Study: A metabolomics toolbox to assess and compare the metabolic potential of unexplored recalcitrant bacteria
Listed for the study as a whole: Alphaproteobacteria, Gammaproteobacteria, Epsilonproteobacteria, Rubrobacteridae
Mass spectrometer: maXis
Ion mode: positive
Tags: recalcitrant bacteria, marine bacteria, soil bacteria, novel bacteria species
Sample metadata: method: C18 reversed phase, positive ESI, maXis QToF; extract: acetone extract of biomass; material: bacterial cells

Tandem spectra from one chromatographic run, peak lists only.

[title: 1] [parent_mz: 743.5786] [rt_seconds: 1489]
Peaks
743.5773;999
741.5222;79
691.4664;78
742.0226;63
691.9695;59
692.4716;23
678.4586;22
712.4996;16
677.4457;9
678.9603;9
692.9755;9

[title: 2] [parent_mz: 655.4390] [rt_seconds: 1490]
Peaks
655.4380;999
653.4696;403
652.9456;113
589.4216;18
191.0298;15

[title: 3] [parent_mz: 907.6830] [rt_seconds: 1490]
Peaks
907.6836;999
907.5991;13
906.5903;13

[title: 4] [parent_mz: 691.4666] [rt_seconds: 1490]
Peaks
691.4672;999
309.2788;8
307.2633;5

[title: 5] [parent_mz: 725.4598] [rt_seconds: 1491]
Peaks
691.4671;999
691.9689;767
692.4705;351
692.9719;121
723.4940;109
693.4737;22

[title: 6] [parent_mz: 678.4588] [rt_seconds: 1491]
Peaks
678.4581;999
675.9841;82
676.4830;47
307.2640;16
309.2785;10
647.4409;7
647.9409;6

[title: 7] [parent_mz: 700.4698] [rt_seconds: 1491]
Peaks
700.4710;999
697.9968;188
669.4528;115
698.4982;107
669.9552;74
670.4567;13
331.1706;11

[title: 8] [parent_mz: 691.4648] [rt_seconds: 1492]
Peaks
691.4656;999
309.2780;8
307.2633;5

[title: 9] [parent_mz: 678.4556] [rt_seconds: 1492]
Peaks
678.4578;999
675.9837;71
676.4839;40
309.2780;15
307.2621;14

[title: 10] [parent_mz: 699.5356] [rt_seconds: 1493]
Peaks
699.5373;999
697.4960;234
697.9976;209
669.4532;25
309.2782;9

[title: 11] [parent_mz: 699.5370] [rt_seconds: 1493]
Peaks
699.5361;999
697.4948;172
697.9968;162
669.4539;21
309.2779;9
669.9541;8
281.2469;7
664.4391;7

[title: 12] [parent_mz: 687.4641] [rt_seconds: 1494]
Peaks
687.4648;999
309.2797;69
307.2632;44
308.2659;13
685.4355;11
310.2817;10
81.0693;10

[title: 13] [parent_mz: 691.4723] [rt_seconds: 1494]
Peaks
691.4666;999
309.2794;6
688.9668;5

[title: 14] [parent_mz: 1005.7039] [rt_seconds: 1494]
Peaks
1005.7040;999
691.4659;30
691.9717;21
639.3546;19
1003.6468;14

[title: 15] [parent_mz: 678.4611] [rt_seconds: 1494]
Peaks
678.4592;999
675.9858;86
676.4832;47
676.9388;10
309.2782;10
307.2642;9
676.4340;7

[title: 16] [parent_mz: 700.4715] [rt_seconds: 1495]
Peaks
700.4705;999
697.9957;73
698.4967;52
669.4539;26
669.9542;19
309.2794;8
331.1731;8

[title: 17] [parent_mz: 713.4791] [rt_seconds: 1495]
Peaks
713.4800;999
678.4590;12
678.9609;10
711.4838;10
309.2791;6
677.4547;6
679.4610;5

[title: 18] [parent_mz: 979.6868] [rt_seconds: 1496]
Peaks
979.6887;999
977.6415;13
977.7350;13
639.3555;12

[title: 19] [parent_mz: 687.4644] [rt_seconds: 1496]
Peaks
687.4637;999
309.2791;60
307.2626;24
685.4548;18
310.2840;15
684.9791;13

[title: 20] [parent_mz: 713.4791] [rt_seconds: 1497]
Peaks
713.4798;999
309.2785;6

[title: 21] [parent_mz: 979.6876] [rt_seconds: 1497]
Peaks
979.6883;999
639.3527;20
640.3572;7

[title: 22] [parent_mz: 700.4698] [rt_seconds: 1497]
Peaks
700.4705;999
697.9958;98
698.4944;71
669.4547;14
309.2787;10
307.2643;10
664.4362;8

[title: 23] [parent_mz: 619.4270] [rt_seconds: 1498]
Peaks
619.4274;999
617.4381;52

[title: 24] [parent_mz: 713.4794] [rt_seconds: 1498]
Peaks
713.4801;999
309.2791;8
307.2630;6

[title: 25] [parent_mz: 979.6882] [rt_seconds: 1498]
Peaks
979.6879;999
639.3535;21
640.3568;7

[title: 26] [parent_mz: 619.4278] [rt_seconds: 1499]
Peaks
619.4274;999
617.4404;57

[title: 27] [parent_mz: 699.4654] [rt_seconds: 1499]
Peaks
699.4636;999
697.4957;352
309.2789;35
307.2638;21
696.9733;20
664.4346;18
664.9371;15

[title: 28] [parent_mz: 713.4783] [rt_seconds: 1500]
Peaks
713.4791;999
309.2783;9
307.2629;7

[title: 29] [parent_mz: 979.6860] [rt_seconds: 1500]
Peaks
979.6880;999
639.3544;25
640.3584;8

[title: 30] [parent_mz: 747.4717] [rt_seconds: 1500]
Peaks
713.4797;999
713.9816;848
714.4825;398
745.5055;153
714.9851;149
745.1741;53
715.4848;34
744.8433;29
745.8428;27

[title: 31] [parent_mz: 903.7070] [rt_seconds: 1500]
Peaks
903.7089;999
691.9686;19
713.4799;15
713.9811;11
901.6011;10
691.4659;9
692.4680;9

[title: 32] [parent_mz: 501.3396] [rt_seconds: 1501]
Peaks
501.3384;999
226.9510;31

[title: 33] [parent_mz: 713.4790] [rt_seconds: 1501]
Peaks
713.4794;999
309.2791;10
307.2639;6

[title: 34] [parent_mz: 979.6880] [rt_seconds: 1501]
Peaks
979.6884;999
639.3563;20
640.3568;7

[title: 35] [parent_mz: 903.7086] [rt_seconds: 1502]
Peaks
903.7083;999
901.6101;8
691.9677;7
713.4783;7
713.9783;7
902.0840;6
447.2926;6

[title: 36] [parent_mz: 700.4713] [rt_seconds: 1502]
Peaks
700.4720;999
697.9965;81
698.4969;65
615.4347;12
309.2792;9
307.2630;7
616.4382;6

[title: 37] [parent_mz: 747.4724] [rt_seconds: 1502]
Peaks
713.4797;999
713.9817;733
714.4830;370
745.5066;240
714.9836;119
745.1766;47
715.4879;34
745.8405;23
615.4349;23

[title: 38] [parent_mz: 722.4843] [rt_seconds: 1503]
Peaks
722.4838;999
720.0087;96
691.4662;76
691.9675;57
720.5122;55
692.4721;14
615.4332;13
719.5034;8
687.4621;7
657.9554;7

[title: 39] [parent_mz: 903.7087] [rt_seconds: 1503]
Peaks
903.7083;999
902.0860;7
505.3333;5

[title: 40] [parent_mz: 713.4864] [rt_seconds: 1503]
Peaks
713.4795;999
710.9830;9
309.2786;7
307.2629;6
711.4854;5

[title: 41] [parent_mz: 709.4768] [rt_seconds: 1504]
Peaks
709.4772;999
309.2787;65
307.2637;41
707.4712;30
707.2184;25
310.2829;21
674.4564;15
678.4590;15
675.4825;14
95.0856;11
197.0779;11
675.9835;11
706.9846;10
308.2656;10
707.7228;10
676.4832;10
641.4417;9

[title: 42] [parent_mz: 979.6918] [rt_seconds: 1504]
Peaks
979.6883;999
639.3546;20
640.3578;7

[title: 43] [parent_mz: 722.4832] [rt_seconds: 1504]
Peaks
722.4843;999
720.0104;85
720.5131;49
691.4663;33
691.9674;25
615.4352;10
309.2800;9
657.4531;9
219.0598;8
692.4718;7
281.2475;7
707.2191;6
690.4837;6

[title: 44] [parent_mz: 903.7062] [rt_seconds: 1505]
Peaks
903.7088;999
901.6136;7
902.0883;5

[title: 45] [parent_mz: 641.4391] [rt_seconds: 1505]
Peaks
641.4406;999
639.4530;34
283.2632;13
638.9673;12

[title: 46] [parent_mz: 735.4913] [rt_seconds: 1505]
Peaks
735.4931;999
700.4700;21
700.9741;21
733.5114;12
701.4721;10
733.5605;7
701.9774;6

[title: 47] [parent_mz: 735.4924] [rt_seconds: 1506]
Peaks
735.4923;999
700.4719;12
700.9736;9
309.2785;8
733.5185;7
733.5533;6
701.4752;5

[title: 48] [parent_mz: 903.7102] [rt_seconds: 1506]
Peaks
903.7088;999
735.4918;8
901.5927;5

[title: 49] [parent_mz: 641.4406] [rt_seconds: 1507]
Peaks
641.4403;999
639.4537;52
283.2624;19
638.9631;17

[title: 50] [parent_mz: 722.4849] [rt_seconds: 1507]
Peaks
722.4846;999
720.0101;121
720.5112;96
691.4668;20
691.9704;13
309.2789;9
707.2220;8
692.4734;8
720.5828;7

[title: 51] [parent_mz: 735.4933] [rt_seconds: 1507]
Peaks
735.4924;999
309.2783;9
307.2634;8

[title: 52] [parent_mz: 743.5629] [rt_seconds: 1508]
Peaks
743.5624;999
741.5198;142
742.0230;127
713.4786;67
713.9819;22
709.4772;17
741.0057;12
725.7274;11
709.9758;9
712.4987;9
725.9830;9
725.4786;8

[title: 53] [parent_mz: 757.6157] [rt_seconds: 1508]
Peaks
757.6140;999
722.4847;56
722.9857;45
721.4753;25
723.4877;22
755.5308;20
755.5040;20
721.9767;20
756.0090;16
691.4638;8

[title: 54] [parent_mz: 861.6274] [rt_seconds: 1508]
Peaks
861.6255;999
859.6810;51
859.5769;29
859.0751;22
860.0781;21

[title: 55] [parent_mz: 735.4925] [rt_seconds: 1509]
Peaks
735.4928;999
309.2782;12
307.2632;7

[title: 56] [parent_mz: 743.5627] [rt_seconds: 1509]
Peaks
743.5619;999
741.5205;117
742.0211;114
713.4797;55
713.9822;20
741.0098;10
709.4730;10
725.7236;8
725.4755;7
375.1981;7

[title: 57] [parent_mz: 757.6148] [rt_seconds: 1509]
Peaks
757.6143;999
722.4840;49
722.9859;38
723.4874;20
755.5058;18
756.0101;17
721.9772;13
721.4757;11
723.9916;7

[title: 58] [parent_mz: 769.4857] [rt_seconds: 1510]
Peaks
735.4926;999
735.9945;906
736.4963;431
736.9963;157
737.4993;46
767.5169;41
767.0102;21

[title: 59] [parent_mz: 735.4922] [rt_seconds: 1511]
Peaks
735.4927;999
309.2783;10
307.2633;7

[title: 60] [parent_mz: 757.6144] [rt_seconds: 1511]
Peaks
757.6138;999
722.4840;42
722.9845;40
723.4882;16
756.0118;14
755.5119;11
723.9908;8
721.4755;5
